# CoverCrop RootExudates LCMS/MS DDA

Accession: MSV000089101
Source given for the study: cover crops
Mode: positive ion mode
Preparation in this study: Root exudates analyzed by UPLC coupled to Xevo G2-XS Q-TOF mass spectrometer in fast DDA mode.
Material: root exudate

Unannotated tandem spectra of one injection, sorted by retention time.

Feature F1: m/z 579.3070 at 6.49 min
m/z | Abundance (%)
111.045 | 36
144.073 | 13
273.111 | 22
301.075 | 46
332.148 | 12
369.809 | 12
393.041 | 17
405.132 | 16
424.051 | 15
455.322 | 13
455.970 | 16
497.214 | 13
501.280 | 25
505.938 | 100
516.371 | 16
530.281 | 13
539.123 | 15
562.239 | 17

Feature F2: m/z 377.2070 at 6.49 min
m/z | Abundance (%)
81.074 | 55
95.049 | 52
147.018 | 64
157.024 | 100
190.887 | 55
257.132 | 62
277.197 | 57
281.129 | 98
287.074 | 52
296.834 | 60
304.147 | 57
337.144 | 52
337.164 | 62
341.223 | 67
347.177 | 52
349.181 | 71
359.127 | 79
359.242 | 86

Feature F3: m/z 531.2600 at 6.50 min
m/z | Abundance (%)
100.115 | 8
133.092 | 13
161.096 | 12
225.105 | 9
228.051 | 8
259.126 | 7
259.137 | 9
320.123 | 9
343.146 | 9
369.108 | 10
417.193 | 8
424.058 | 9
455.337 | 9
472.155 | 10
473.717 | 12
497.258 | 19
509.269 | 8
531.265 | 100

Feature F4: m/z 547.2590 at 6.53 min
m/z | Abundance (%)
115.076 | 26
176.074 | 37
183.174 | 22
189.128 | 26
211.160 | 64
231.139 | 28
253.110 | 22
259.125 | 26
317.874 | 32
379.080 | 59
383.050 | 26
399.665 | 32
415.941 | 24
435.821 | 50
484.150 | 27
489.311 | 26
513.273 | 27
547.260 | 100

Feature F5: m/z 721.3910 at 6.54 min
m/z | Abundance (%)
309.060 | 5
329.132 | 6
350.154 | 6
443.132 | 8
470.291 | 8
474.203 | 5
490.260 | 6
509.217 | 8
542.816 | 5
544.767 | 7
578.903 | 6
587.786 | 8
639.019 | 6
640.943 | 8
662.992 | 7
684.302 | 7
713.372 | 7
721.395 | 100

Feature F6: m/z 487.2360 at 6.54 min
m/z | Abundance (%)
123.046 | 52
207.056 | 34
220.872 | 59
222.953 | 36
223.131 | 64
259.092 | 45
278.145 | 50
332.844 | 62
339.264 | 41
368.799 | 38
387.133 | 100
403.240 | 66
405.192 | 52
436.823 | 41
443.278 | 64
452.098 | 41
466.728 | 57
470.210 | 69

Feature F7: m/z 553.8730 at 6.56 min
m/z | Abundance (%)
133.087 | 81
138.051 | 44
277.043 | 61
283.234 | 46
293.191 | 50
310.046 | 50
322.144 | 54
331.082 | 83
352.788 | 74
355.033 | 100
405.219 | 69
406.102 | 48
412.189 | 59
435.276 | 61
467.257 | 61
487.373 | 54
512.759 | 46
525.283 | 67

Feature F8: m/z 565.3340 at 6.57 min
m/z | Abundance (%)
183.150 | 25
185.002 | 53
214.028 | 29
266.947 | 26
269.100 | 66
297.097 | 29
329.126 | 24
361.007 | 37
381.147 | 100
387.210 | 26
400.156 | 38
405.190 | 45
442.928 | 49
468.324 | 29
475.314 | 31
509.279 | 33
534.221 | 39
553.339 | 45

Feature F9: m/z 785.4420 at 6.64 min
m/z | Abundance (%)
231.152 | 4
270.126 | 5
337.065 | 5
364.996 | 4
583.762 | 5
600.996 | 5
613.904 | 4
630.246 | 5
653.436 | 23
688.764 | 5
723.036 | 6
745.096 | 4
752.179 | 9
759.401 | 4
770.725 | 4
772.305 | 5
780.330 | 4
785.448 | 100

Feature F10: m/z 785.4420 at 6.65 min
m/z | Abundance (%)
215.889 | 3
265.147 | 6
350.173 | 3
451.167 | 7
472.105 | 4
487.261 | 5
530.318 | 4
544.298 | 5
564.989 | 4
577.838 | 3
627.075 | 4
658.944 | 3
681.831 | 7
691.001 | 5
691.129 | 3
741.124 | 4
780.089 | 6
785.448 | 100

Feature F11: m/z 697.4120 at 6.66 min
m/z | Abundance (%)
193.120 | 14
369.182 | 5
429.258 | 4
449.286 | 6
457.117 | 4
463.231 | 6
470.908 | 6
527.319 | 4
567.117 | 8
567.235 | 4
570.304 | 4
580.683 | 5
620.077 | 6
631.814 | 4
653.303 | 6
663.050 | 5
679.469 | 4
697.421 | 100

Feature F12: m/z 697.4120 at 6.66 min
m/z | Abundance (%)
166.089 | 36
185.138 | 30
204.979 | 26
215.116 | 26
251.167 | 27
333.142 | 22
381.209 | 37
448.133 | 22
466.689 | 23
472.197 | 37
550.158 | 35
569.338 | 44
581.794 | 31
621.213 | 26
662.392 | 31
679.993 | 35
684.063 | 100
692.685 | 37

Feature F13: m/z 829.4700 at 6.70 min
m/z | Abundance (%)
163.083 | 9
305.910 | 5
361.003 | 6
398.109 | 7
410.169 | 9
435.218 | 6
440.199 | 5
462.205 | 6
473.317 | 8
591.305 | 6
604.563 | 7
654.336 | 5
667.036 | 6
681.214 | 6
767.391 | 8
784.125 | 6
812.448 | 6
829.466 | 100

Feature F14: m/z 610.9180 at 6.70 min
m/z | Abundance (%)
112.082 | 8
262.109 | 7
287.130 | 10
288.131 | 7
293.873 | 7
320.100 | 7
326.979 | 7
379.881 | 17
413.055 | 7
438.238 | 7
460.459 | 7
484.102 | 10
488.062 | 7
492.297 | 7
550.195 | 14
559.703 | 7
607.186 | 12
610.926 | 100

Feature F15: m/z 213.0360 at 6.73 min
m/z | Abundance (%)
65.041 | 8
78.037 | 5
84.964 | 6
103.053 | 9
118.065 | 5
119.090 | 7
128.050 | 7
130.066 | 31
130.073 | 17
131.933 | 9
155.055 | 15
155.063 | 7
156.070 | 100
157.060 | 5
157.078 | 34
184.063 | 5
185.072 | 36
198.136 | 5

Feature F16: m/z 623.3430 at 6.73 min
m/z | Abundance (%)
103.074 | 98
144.085 | 100
219.136 | 98
273.120 | 52
275.112 | 73
302.839 | 50
308.179 | 71
332.350 | 52
411.151 | 50
411.196 | 98
454.278 | 58
472.029 | 52
496.881 | 50
499.260 | 50
518.631 | 88
548.258 | 75
558.925 | 96
606.178 | 77

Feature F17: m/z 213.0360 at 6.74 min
m/z | Abundance (%)
78.032 | 4
90.903 | 6
103.058 | 9
118.051 | 5
130.065 | 52
131.046 | 4
131.070 | 5
131.926 | 5
155.058 | 17
155.067 | 5
156.069 | 100
157.073 | 28
157.082 | 19
170.099 | 6
184.066 | 16
185.068 | 27
185.076 | 18
186.078 | 13

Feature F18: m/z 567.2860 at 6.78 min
m/z | Abundance (%)
141.127 | 47
206.988 | 39
282.130 | 35
368.158 | 33
388.144 | 39
391.199 | 40
405.913 | 43
407.660 | 49
419.165 | 100
439.790 | 44
451.079 | 35
451.179 | 39
507.021 | 43
508.201 | 49
517.235 | 36
551.103 | 47
558.276 | 48
559.297 | 44

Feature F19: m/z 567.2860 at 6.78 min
m/z | Abundance (%)
268.163 | 27
269.180 | 35
281.987 | 28
304.740 | 30
341.036 | 31
381.159 | 69
393.224 | 63
410.310 | 32
464.203 | 42
496.487 | 27
507.135 | 30
511.195 | 37
532.103 | 26
539.287 | 31
549.884 | 51
549.995 | 30
558.797 | 28
567.287 | 100

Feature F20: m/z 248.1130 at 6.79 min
m/z | Abundance (%)
105.068 | 6
107.088 | 8
124.089 | 6
125.092 | 8
128.062 | 13
129.070 | 18
156.078 | 17
164.012 | 6
167.161 | 7
190.995 | 24
191.009 | 39
207.035 | 100
220.113 | 25
221.102 | 6
221.116 | 19
230.152 | 10
232.107 | 18
233.124 | 14

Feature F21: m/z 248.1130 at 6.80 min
m/z | Abundance (%)
93.076 | 9
117.077 | 10
125.091 | 10
129.070 | 10
142.066 | 15
156.079 | 8
156.087 | 15
191.002 | 18
192.007 | 8
203.080 | 7
207.026 | 40
207.037 | 100
208.025 | 9
208.036 | 19
220.092 | 8
232.112 | 12
233.130 | 10
246.130 | 8

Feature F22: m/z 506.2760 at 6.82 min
m/z | Abundance (%)
126.057 | 100
149.020 | 43
171.064 | 19
200.199 | 22
200.213 | 16
201.207 | 26
207.061 | 35
254.095 | 18
265.101 | 43
265.114 | 42
266.097 | 28
304.135 | 23
306.145 | 18
326.249 | 26
344.257 | 22
376.112 | 19
382.962 | 20
405.824 | 19

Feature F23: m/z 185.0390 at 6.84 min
m/z | Abundance (%)
98.960 | 4
98.964 | 8
102.046 | 6
103.051 | 7
108.047 | 6
118.051 | 5
128.048 | 5
130.065 | 37
130.074 | 10
155.064 | 15
156.068 | 100
157.072 | 19
157.080 | 8
170.089 | 7

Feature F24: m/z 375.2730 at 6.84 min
m/z | Abundance (%)
97.103 | 4
113.073 | 5
195.146 | 5
241.120 | 4
244.113 | 5
247.230 | 5
251.125 | 4
254.981 | 5
259.172 | 16
262.987 | 4
275.213 | 100
280.062 | 4
290.134 | 6
291.189 | 11
293.214 | 21
293.225 | 11
302.155 | 6
312.226 | 4

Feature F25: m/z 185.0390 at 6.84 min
m/z | Abundance (%)
84.954 | 4
103.054 | 10
130.066 | 49
130.074 | 10
155.063 | 21
156.067 | 100
156.077 | 15
157.073 | 21
157.083 | 5

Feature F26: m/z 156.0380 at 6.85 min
m/z | Abundance (%)
74.933 | 11
92.049 | 12
102.042 | 69
102.053 | 17
102.058 | 24
103.038 | 12
103.045 | 19
103.052 | 20
114.037 | 11
115.050 | 27
128.048 | 26
128.056 | 14
129.043 | 32
129.063 | 90
130.062 | 100
139.057 | 12
142.080 | 37
154.058 | 14

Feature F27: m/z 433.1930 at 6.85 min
m/z | Abundance (%)
87.046 | 69
117.052 | 48
151.038 | 94
183.106 | 85
193.114 | 46
243.070 | 56
247.170 | 56
251.012 | 44
266.095 | 46
276.738 | 60
279.977 | 71
313.148 | 50
335.227 | 85
339.223 | 85
351.085 | 100
352.075 | 71
379.307 | 69
393.168 | 52

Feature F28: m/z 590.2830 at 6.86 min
m/z | Abundance (%)
179.112 | 28
185.126 | 100
185.172 | 27
231.117 | 32
265.253 | 74
305.131 | 28
337.193 | 30
402.197 | 27
419.915 | 36
432.117 | 55
448.340 | 28
466.940 | 30
491.264 | 27
509.022 | 28
546.688 | 30
549.089 | 51
555.825 | 36
587.459 | 30

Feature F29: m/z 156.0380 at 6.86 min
m/z | Abundance (%)
65.042 | 6
74.936 | 6
86.014 | 6
101.039 | 11
102.040 | 6
102.051 | 36
103.046 | 9
103.054 | 6
117.046 | 8
117.058 | 5
127.039 | 7
128.051 | 100
129.050 | 27
129.059 | 59
130.052 | 6
130.066 | 16
131.041 | 6
154.077 | 6

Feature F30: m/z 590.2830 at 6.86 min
m/z | Abundance (%)
98.101 | 65
151.087 | 82
221.034 | 98
254.068 | 49
273.998 | 78
302.114 | 55
310.022 | 61
325.124 | 65
336.143 | 61
363.155 | 45
374.662 | 100
421.088 | 92
481.751 | 69
483.926 | 51
531.017 | 67
544.220 | 53
553.253 | 86
560.799 | 53

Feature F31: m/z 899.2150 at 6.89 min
m/z | Abundance (%)
133.088 | 3
141.068 | 3
263.174 | 4
437.216 | 3
469.073 | 3
469.094 | 14
469.240 | 3
672.780 | 3
683.674 | 3
693.840 | 5
720.900 | 7
773.832 | 4
776.142 | 3
778.981 | 10
815.193 | 5
849.901 | 4
855.242 | 3
899.208 | 100

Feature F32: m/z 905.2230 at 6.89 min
m/z | Abundance (%)
475.100 | 100
476.093 | 5
476.112 | 10
715.180 | 6
840.918 | 5
883.789 | 4
884.315 | 4
905.216 | 11

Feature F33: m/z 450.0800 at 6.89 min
m/z | Abundance (%)
89.066 | 43
125.057 | 34
149.023 | 60
207.064 | 82
217.105 | 49
217.972 | 56
247.130 | 57
266.096 | 42
289.974 | 38
306.141 | 37
335.142 | 44
352.997 | 100
353.012 | 41
357.089 | 43
368.981 | 42
375.212 | 66
409.206 | 69
411.039 | 48

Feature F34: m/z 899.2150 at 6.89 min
m/z | Abundance (%)
119.958 | 3
333.192 | 3
469.075 | 9
470.090 | 5
475.094 | 5
538.129 | 4
607.238 | 3
669.373 | 5
694.841 | 3
714.074 | 5
756.973 | 3
770.394 | 3
771.961 | 9
783.413 | 7
828.313 | 3
842.184 | 3
863.852 | 3
899.208 | 100

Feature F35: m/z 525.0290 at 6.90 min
m/z | Abundance (%)
163.084 | 25
235.127 | 9
249.109 | 8
321.047 | 13
324.989 | 32
328.156 | 11
366.208 | 12
367.964 | 7
368.966 | 100
382.019 | 25
409.001 | 13
410.015 | 17
423.358 | 12
426.372 | 9
427.010 | 60
433.130 | 9
443.973 | 11
491.128 | 12

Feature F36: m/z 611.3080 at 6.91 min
m/z | Abundance (%)
127.031 | 10
158.027 | 10
296.858 | 12
319.187 | 26
331.682 | 23
387.037 | 18
404.983 | 13
417.074 | 12
451.142 | 12
457.274 | 11
465.223 | 19
491.243 | 12
491.478 | 20
519.003 | 16
529.729 | 13
532.253 | 13
553.275 | 14
611.311 | 100

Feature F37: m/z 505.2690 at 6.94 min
m/z | Abundance (%)
175.034 | 34
283.177 | 45
287.066 | 34
299.673 | 70
318.044 | 51
350.176 | 100
354.195 | 41
362.932 | 63
369.163 | 38
385.774 | 32
411.261 | 37
423.725 | 34
425.231 | 42
430.123 | 32
442.328 | 30
454.231 | 40
465.184 | 47
505.269 | 58

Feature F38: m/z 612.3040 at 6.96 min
m/z | Abundance (%)
109.055 | 100
127.083 | 41
145.051 | 39
221.091 | 51
269.101 | 39
300.959 | 61
393.195 | 88
460.145 | 41
505.290 | 76
512.701 | 47
527.063 | 49
531.750 | 43
541.068 | 43
548.114 | 41
549.206 | 53
550.373 | 51
566.330 | 41
574.826 | 47

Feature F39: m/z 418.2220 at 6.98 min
m/z | Abundance (%)
100.118 | 21
121.063 | 23
155.128 | 23
221.979 | 43
235.149 | 80
259.170 | 45
262.864 | 24
291.037 | 33
311.120 | 26
319.161 | 24
331.038 | 24
331.836 | 28
337.924 | 27
342.152 | 68
372.236 | 100
373.216 | 59
377.230 | 23
379.175 | 25

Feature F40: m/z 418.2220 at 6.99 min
m/z | Abundance (%)
114.095 | 54
134.099 | 29
181.056 | 34
233.075 | 29
246.157 | 35
247.159 | 32
265.209 | 38
265.239 | 32
275.714 | 60
313.200 | 34
327.218 | 40
330.212 | 35
372.198 | 81
373.109 | 46
375.222 | 100
383.157 | 47
385.168 | 32
418.225 | 86

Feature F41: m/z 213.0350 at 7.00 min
m/z | Abundance (%)
65.038 | 22
65.044 | 11
92.052 | 15
93.035 | 43
120.046 | 34
130.058 | 23
130.066 | 89
131.070 | 13
142.058 | 21
155.060 | 20
155.068 | 13
156.068 | 100
157.056 | 13
157.073 | 53
157.085 | 19
158.060 | 51
185.073 | 15
185.085 | 9

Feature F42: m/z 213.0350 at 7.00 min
m/z | Abundance (%)
65.038 | 21
81.035 | 19
93.034 | 88
103.057 | 27
120.045 | 30
129.054 | 34
130.065 | 97
130.072 | 31
155.059 | 28
155.067 | 29
156.067 | 100
156.073 | 57
157.055 | 35
157.074 | 77
158.051 | 22
158.060 | 58
184.067 | 31
185.077 | 20

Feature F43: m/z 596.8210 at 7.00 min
m/z | Abundance (%)
145.098 | 5
151.074 | 5
271.149 | 6
276.193 | 7
281.102 | 5
305.182 | 6
332.660 | 6
343.011 | 5
389.198 | 7
418.027 | 5
426.204 | 6
427.262 | 7
539.115 | 6
556.689 | 5
576.290 | 7
587.808 | 6
588.330 | 6
596.827 | 100

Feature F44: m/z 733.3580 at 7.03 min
m/z | Abundance (%)
285.154 | 7
296.151 | 5
329.096 | 8
379.168 | 5
405.077 | 7
427.185 | 8
429.185 | 6
439.183 | 6
489.115 | 9
532.249 | 6
533.294 | 9
606.874 | 7
651.056 | 6
651.975 | 6
661.317 | 6
685.754 | 7
692.760 | 7
733.358 | 100

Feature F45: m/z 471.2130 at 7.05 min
m/z | Abundance (%)
133.093 | 33
140.084 | 70
149.029 | 42
159.146 | 61
229.120 | 42
258.931 | 38
263.084 | 38
267.186 | 51
327.191 | 54
343.189 | 36
373.210 | 35
385.092 | 33
389.107 | 35
389.132 | 35
390.238 | 100
421.232 | 32
431.197 | 49
465.562 | 68

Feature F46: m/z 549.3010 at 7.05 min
m/z | Abundance (%)
162.053 | 21
194.100 | 25
205.182 | 27
224.941 | 30
256.929 | 22
261.151 | 21
295.193 | 21
309.159 | 31
357.104 | 25
385.003 | 20
427.102 | 20
454.365 | 20
463.237 | 29
477.257 | 31
526.855 | 33
527.758 | 34
531.284 | 34
549.293 | 100

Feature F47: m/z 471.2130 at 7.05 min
m/z | Abundance (%)
99.040 | 40
112.112 | 32
190.058 | 49
218.100 | 30
225.069 | 35
279.122 | 38
301.020 | 31
355.822 | 36
382.238 | 43
384.116 | 56
396.211 | 35
399.796 | 48
425.284 | 36
430.217 | 100
431.021 | 61
431.101 | 55
431.200 | 87
443.733 | 34

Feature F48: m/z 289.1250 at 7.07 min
m/z | Abundance (%)
132.046 | 11
159.056 | 100
160.055 | 7
160.066 | 5
173.073 | 16
187.090 | 10
193.103 | 5
201.108 | 6
204.138 | 4
231.106 | 4
243.143 | 10
243.150 | 29
243.162 | 19
249.130 | 5
271.140 | 20
271.154 | 22
272.142 | 11

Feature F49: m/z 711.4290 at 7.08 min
m/z | Abundance (%)
169.048 | 29
214.878 | 24
263.126 | 41
280.105 | 24
408.221 | 24
416.256 | 25
497.986 | 27
522.266 | 24
566.973 | 24
594.879 | 24
600.527 | 36
626.245 | 27
638.340 | 52
648.166 | 27
676.467 | 27
693.353 | 27
705.548 | 100
711.421 | 69

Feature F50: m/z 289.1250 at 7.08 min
m/z | Abundance (%)
132.067 | 6
132.896 | 4
159.057 | 100
160.063 | 15
161.074 | 17
172.076 | 4
173.072 | 7
174.079 | 5
187.088 | 8
243.150 | 21
271.148 | 33
272.146 | 4
272.158 | 5

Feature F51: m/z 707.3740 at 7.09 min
m/z | Abundance (%)
191.110 | 7
280.124 | 5
289.083 | 4
331.144 | 4
380.294 | 12
428.143 | 5
447.204 | 5
483.117 | 8
521.280 | 4
528.381 | 5
539.236 | 5
541.355 | 6
570.391 | 6
581.589 | 4
587.964 | 7
594.796 | 4
663.248 | 4
707.382 | 100

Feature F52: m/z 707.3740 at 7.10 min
m/z | Abundance (%)
203.073 | 30
293.082 | 32
324.976 | 36
365.274 | 29
381.131 | 30
382.325 | 30
410.194 | 100
491.239 | 36
521.309 | 32
549.281 | 30
565.105 | 30
589.844 | 41
604.991 | 32
620.368 | 33
623.733 | 52
636.826 | 35
667.020 | 81
689.563 | 59

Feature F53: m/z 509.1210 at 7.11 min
m/z | Abundance (%)
141.091 | 44
149.021 | 66
161.062 | 68
173.078 | 48
184.136 | 34
205.056 | 100
207.065 | 92
207.078 | 93
222.128 | 64
227.104 | 64
263.084 | 37
263.092 | 92
265.108 | 93
265.118 | 81
373.023 | 40
386.810 | 42
408.856 | 36
466.219 | 35

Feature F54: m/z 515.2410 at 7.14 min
m/z | Abundance (%)
89.063 | 67
216.012 | 30
239.156 | 54
243.113 | 46
279.128 | 100
319.147 | 32
325.253 | 61
326.142 | 29
350.892 | 35
366.769 | 34
390.262 | 48
393.141 | 33
406.080 | 34
420.954 | 39
439.242 | 56
455.224 | 28
479.319 | 38
500.589 | 30

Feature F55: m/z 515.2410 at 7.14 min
m/z | Abundance (%)
121.104 | 65
129.055 | 40
133.087 | 38
171.095 | 56
219.116 | 42
226.100 | 46
235.054 | 67
303.939 | 40
336.084 | 38
336.225 | 48
424.107 | 40
433.738 | 44
448.168 | 46
458.176 | 42
470.156 | 100
497.284 | 87
507.762 | 83
507.778 | 71

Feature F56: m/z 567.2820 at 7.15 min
m/z | Abundance (%)
163.120 | 44
193.086 | 30
222.105 | 35
232.168 | 35
266.035 | 30
277.049 | 36
305.100 | 57
312.162 | 41
393.096 | 39
395.356 | 32
420.881 | 47
426.212 | 41
433.194 | 36
524.235 | 33
550.292 | 44
553.364 | 41
560.828 | 36
567.280 | 100

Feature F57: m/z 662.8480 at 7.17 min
m/z | Abundance (%)
149.098 | 85
155.020 | 42
214.130 | 44
233.177 | 44
269.028 | 54
279.077 | 50
341.908 | 50
342.065 | 100
347.120 | 44
353.069 | 48
447.245 | 50
462.257 | 46
519.949 | 44
558.950 | 60
581.970 | 48
600.372 | 69
633.336 | 52
661.177 | 65

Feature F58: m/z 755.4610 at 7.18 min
m/z | Abundance (%)
266.111 | 43
309.019 | 36
351.222 | 54
373.172 | 41
409.161 | 36
413.206 | 100
475.003 | 52
483.750 | 59
496.224 | 50
498.836 | 41
502.756 | 50
566.369 | 45
633.269 | 36
639.271 | 39
654.127 | 50
674.975 | 41
696.982 | 37
738.423 | 37

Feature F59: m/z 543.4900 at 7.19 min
m/z | Abundance (%)
100.078 | 5
272.252 | 52
272.264 | 100
273.260 | 21
337.105 | 6

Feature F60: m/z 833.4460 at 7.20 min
m/z | Abundance (%)
299.193 | 3
478.303 | 4
485.128 | 4
486.211 | 4
499.257 | 10
560.937 | 4
595.285 | 5
602.122 | 4
632.192 | 7
640.797 | 3
741.986 | 4
788.273 | 3
815.443 | 4
817.994 | 7
833.457 | 100
